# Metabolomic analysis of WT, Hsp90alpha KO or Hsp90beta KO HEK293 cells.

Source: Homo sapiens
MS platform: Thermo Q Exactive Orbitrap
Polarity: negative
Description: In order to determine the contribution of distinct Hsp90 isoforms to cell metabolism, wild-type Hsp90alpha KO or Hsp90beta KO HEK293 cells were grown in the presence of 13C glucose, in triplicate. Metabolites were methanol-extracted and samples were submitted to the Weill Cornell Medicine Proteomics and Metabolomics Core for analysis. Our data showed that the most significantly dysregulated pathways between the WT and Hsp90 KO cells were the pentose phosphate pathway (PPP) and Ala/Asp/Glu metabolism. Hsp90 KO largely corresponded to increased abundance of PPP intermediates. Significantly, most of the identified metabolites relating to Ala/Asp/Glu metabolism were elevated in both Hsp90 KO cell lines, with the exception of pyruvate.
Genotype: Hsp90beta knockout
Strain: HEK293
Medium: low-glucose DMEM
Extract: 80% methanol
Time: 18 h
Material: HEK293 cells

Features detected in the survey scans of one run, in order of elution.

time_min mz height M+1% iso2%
11.42 188.067 1.2e5 - -
11.42 600.169 8.0e4 - -
11.42 682.136 7.0e4 - -
11.42 157.062 6.0e4 - -
11.42 107.053 5.9e4 - -
11.42 202.072 5.9e4 - -
11.42 290.048 5.4e4 - -
11.42 331.055 4.8e4 - -
11.42 110.036 3.5e4 - -
11.42 331.000 3.5e4 - -
11.44 272.054 2.9e5 - -
11.44 220.028 1.2e5 - -
11.44 123.020 1.1e5 - -
11.44 151.040 1.1e5 - -
11.44 130.060 1.1e5 - -
11.44 162.418 1.0e5 - -
11.44 124.004 8.7e4 - -
11.44 284.267 5.9e4 - -
11.44 199.097 5.8e4 - -
11.44 497.094 5.8e4 - -
11.44 184.061 5.3e4 - -
11.44 139.999 4.8e4 - -
11.46 132.022 1.3e5 - -
11.46 161.065 6.9e4 - -
11.46 134.025 5.6e4 - -
11.46 170.082 5.3e4 - -
11.48 127.040 1.5e5 - -
11.48 279.083 1.0e5 - -
11.48 139.051 7.4e4 - -
11.48 144.992 6.9e4 - -
11.48 213.026 6.8e4 - -
11.48 119.054 6.4e4 - -
11.48 116.007 6.1e4 - -
11.50 450.173 1.4e5 - -
11.50 131.071 1.4e5 - -
11.50 461.096 1.3e5 - -
11.50 462.149 9.9e4 - -
11.50 132.020 9.5e4 - -
11.50 152.996 7.1e4 - -
11.50 87.045 6.8e4 - -
